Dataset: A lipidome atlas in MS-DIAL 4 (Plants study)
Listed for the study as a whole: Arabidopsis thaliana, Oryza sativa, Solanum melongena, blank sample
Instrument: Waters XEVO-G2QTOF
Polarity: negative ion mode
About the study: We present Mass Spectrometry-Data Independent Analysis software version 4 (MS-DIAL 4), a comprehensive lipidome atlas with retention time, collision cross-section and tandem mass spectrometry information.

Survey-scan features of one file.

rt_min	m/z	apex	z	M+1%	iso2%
0.68	231.871	3.2e2	-	-	-
0.68	322.715	4.1e2	-	-	-
0.68	178.977	6.6e2	-	-	-
0.68	160.841	3.1e2	-	-	-
0.69	215.868	4.7e2	-	-	-
0.69	320.719	3.5e2	-	-	-
0.69	217.864	3.4e2	-	-	-
0.70	297.874	3.3e2	-	-	-
0.70	145.927	2.9e2	-	-	-
0.70	137.011	2.5e2	-	-	-
0.71	303.940	3.6e2	-	-	-
0.71	187.864	2.9e2	-	-	-
0.71	256.957	3.8e2	-	-	-
0.72	125.874	4.2e2	-	-	-
0.72	144.882	3.6e2	-	-	-
0.72	101.935	5.6e2	-	-	-
0.72	249.981	3.2e2	-	-	-
0.72	162.839	3.1e2	-	-	-
0.73	146.938	4.1e2	-	-	-
0.73	341.913	3.4e2	-	-	-
0.73	259.818	2.6e2	-	-	-
0.74	320.713	4.2e2	-	-	-
0.74	229.874	3.5e2	-	-	-
0.74	297.870	2.5e2	-	-	-
0.75	178.981	4.0e2	-	-	-
0.75	142.882	2.9e2	-	-	-
0.75	299.000	2.6e2	-	-	-
0.75	101.936	4.5e2	-	-	-
0.75	145.929	3.1e2	-	-	-
0.75	136.051	2.8e2	-	-	-
0.76	206.974	6.3e2	-	-	-
0.76	341.047	3.4e2	-	-	-
0.76	313.970	3.8e2	-	-	-
0.76	299.867	2.6e2	-	-	-
0.77	210.949	4.6e2	-	-	-
0.77	160.842	3.8e2	-	-	-
0.77	215.870	3.2e2	-	-	-
0.77	102.946	2.6e2	-	-	-
0.77	256.954	5.4e2	-	-	-
0.77	129.936	3.4e2	-	-	-
0.77	187.860	2.6e2	-	-	-
0.77	106.043	2.6e2	-	-	-
0.78	320.714	3.6e2	-	-	-
0.78	313.965	2.6e2	-	-	-
0.79	146.935	2.5e2	-	-	-
0.80	303.938	3.0e2	-	-	-
0.80	261.892	3.9e2	-	-	-
0.80	341.052	3.5e2	-	-	-
0.81	322.716	5.2e2	-	-	-
0.81	297.866	2.9e2	-	-	-
0.81	162.842	2.8e2	-	-	-
0.81	229.876	2.7e2	-	-	-
0.81	187.864	2.5e2	-	-	-
0.82	101.934	3.3e2	-	-	-
0.82	160.841	3.9e2	-	-	-
0.82	231.931	3.5e2	-	-	-
0.82	135.901	2.5e2	-	-	-
0.83	174.958	3.3e2	-	-	-
0.83	127.869	2.6e2	-	-	-
0.84	162.839	3.6e2	-	-	-
0.84	261.897	3.1e2	-	-	-
0.84	259.816	2.8e2	-	-	-
0.84	206.970	5.5e2	-	-	-
0.84	207.837	4.5e2	-	-	-
0.84	178.975	3.7e2	-	-	-
0.84	127.051	2.9e2	-	-	-
0.85	145.924	2.9e2	-	-	-
0.85	256.955	4.2e2	-	-	-
0.85	210.946	3.4e2	-	-	-
0.85	116.928	2.6e2	-	-	-
0.85	320.717	4.0e2	-	-	-
0.85	125.871	3.7e2	-	-	-
0.85	341.053	2.8e2	-	-	-
0.85	110.040	2.6e2	-	-	-
0.86	125.874	5.4e2	-	-	-
0.86	249.979	3.5e2	-	-	-
0.87	255.821	7.0e2	-	-	-
0.87	205.841	3.0e2	-	-	-
0.87	299.868	2.9e2	-	-	-
0.88	145.928	2.8e2	-	-	-
0.88	146.969	2.5e2	-	-	-
0.88	341.047	3.6e2	-	-	-
0.88	215.868	2.6e2	-	-	-
0.88	146.942	4.0e2	-	-	-
0.89	324.714	2.8e2	-	-	-
0.89	102.950	2.6e2	-	-	-
0.89	101.937	2.7e2	-	-	-
0.90	206.971	6.4e2	-	-	-
0.90	129.937	3.2e2	-	-	-
0.91	207.837	4.3e2	-	-	-
0.91	217.864	3.4e2	-	-	-
0.91	197.807	3.3e2	-	-	-
0.91	124.051	3.4e2	-	-	-
0.92	223.841	3.3e2	-	-	-
0.92	249.977	3.2e2	-	-	-
0.92	142.883	2.5e2	-	-	-
0.92	210.951	6.5e2	-	-	-
0.92	101.940	2.9e2	-	-	-
0.93	146.941	2.9e2	-	-	-
0.93	130.041	2.7e2	-	-	-
0.93	299.008	2.5e2	-	-	-
0.94	125.870	4.2e2	-	-	-
0.94	144.880	2.9e2	-	-	-
0.94	297.872	2.5e2	-	-	-
0.94	146.937	4.1e2	-	-	-
0.95	229.876	3.9e2	-	-	-
0.95	215.869	3.7e2	-	-	-
0.95	162.843	3.2e2	-	-	-
0.95	239.905	2.9e2	-	-	-
0.95	134.031	2.5e2	-	-	-
0.96	124.056	2.9e2	-	-	-
0.97	231.930	2.6e2	-	-	-
0.97	205.839	4.0e2	-	-	-
0.97	101.934	3.9e2	-	-	-
0.98	255.824	7.0e2	-	-	-
0.99	207.835	2.7e2	-	-	-
0.99	159.977	2.6e2	-	-	-
0.99	249.980	2.8e2	-	-	-
0.99	101.942	2.6e2	-	-	-
1.00	256.953	3.7e2	-	-	-
1.00	259.813	3.1e2	-	-	-
1.00	263.890	2.6e2	-	-	-
1.00	106.039	2.9e2	-	-	-
1.00	187.860	4.0e2	-	-	-
1.01	162.838	4.0e2	-	-	-
1.02	205.839	3.0e2	-	-	-
1.02	145.931	2.9e2	-	-	-
1.03	199.806	2.8e2	-	-	-
1.03	313.968	2.5e2	-	-	-
1.03	127.871	2.5e2	-	-	-
1.04	123.055	3.1e2	-	-	-
1.04	206.970	4.6e2	-	-	-
1.04	299.866	3.6e2	-	-	-
1.04	144.884	3.4e2	-	-	-
1.04	303.940	4.7e2	-	-	-
1.04	320.717	2.9e2	-	-	-
1.05	256.954	3.4e2	-	-	-
1.05	101.933	3.9e2	-	-	-
1.05	142.882	3.1e2	-	-	-
1.06	127.873	3.0e2	-	-	-
1.07	210.950	3.1e2	-	-	-
1.07	144.880	3.1e2	-	-	-
1.07	229.874	3.1e2	-	-	-
1.07	299.001	2.8e2	-	-	-
1.07	259.817	3.4e2	-	-	-
1.07	115.922	3.3e2	-	-	-
1.07	102.934	2.8e2	-	-	-
1.07	341.045	4.7e2	-	-	-
1.08	101.937	3.7e2	-	-	-
1.09	195.810	2.5e2	-	-	-
1.09	257.821	6.0e2	-	-	-
1.10	322.716	5.5e2	-	-	-
1.10	320.718	3.5e2	-	-	-
1.11	129.937	4.4e2	-	-	-
1.11	303.941	3.6e2	-	-	-
1.11	313.971	2.9e2	-	-	-
1.11	136.052	3.4e2	-	-	-
1.12	110.041	3.4e2	-	-	-
1.13	159.977	4.1e2	-	-	-
1.13	178.980	2.8e2	-	-	-
1.13	145.928	4.4e2	-	-	-
1.13	101.935	4.8e2	-	-	-
1.13	206.971	4.0e2	-	-	-
1.14	190.929	3.0e2	-	-	-
1.14	210.949	3.8e2	-	-	-
1.15	305.937	4.8e2	-	-	-
1.15	341.048	3.4e2	-	-	-
1.15	255.824	7.2e2	-	-	-
1.15	187.862	3.2e2	-	-	-
1.16	106.040	3.0e2	-	-	-
1.16	125.875	5.4e2	-	-	-
1.16	146.941	4.6e2	-	-	-
1.17	261.894	3.6e2	-	-	-
1.17	123.057	3.3e2	-	-	-
1.18	215.868	3.3e2	-	-	-
1.18	116.928	3.2e2	-	-	-
1.19	255.824	6.4e2	-	-	-
1.19	125.871	4.1e2	-	-	-
1.19	197.807	3.4e2	-	-	-
1.19	106.043	3.1e2	-	-	-
1.20	320.714	4.5e2	-	-	-
1.20	293.211	4.3e2	-	-	-
1.20	182.837	2.6e2	-	-	-
1.21	299.865	2.9e2	-	-	-
1.21	261.889	3.1e2	-	-	-
1.21	106.039	2.7e2	-	-	-
1.21	399.928	2.6e2	-	-	-
1.22	187.864	2.9e2	-	-	-
1.22	124.052	3.3e2	-	-	-
1.22	249.979	3.1e2	-	-	-
1.23	110.034	2.9e2	-	-	-
1.23	256.954	4.5e2	-	-	-
1.23	119.908	2.5e2	-	-	-
1.24	293.210	4.2e2	-	-	-
1.24	195.813	3.4e2	-	-	-
1.24	279.861	2.7e2	-	-	-
1.24	320.720	2.9e2	-	-	-
1.24	255.820	6.9e2	-	-	-
1.24	187.861	4.7e2	-	-	-
1.24	187.945	3.5e2	-	-	-
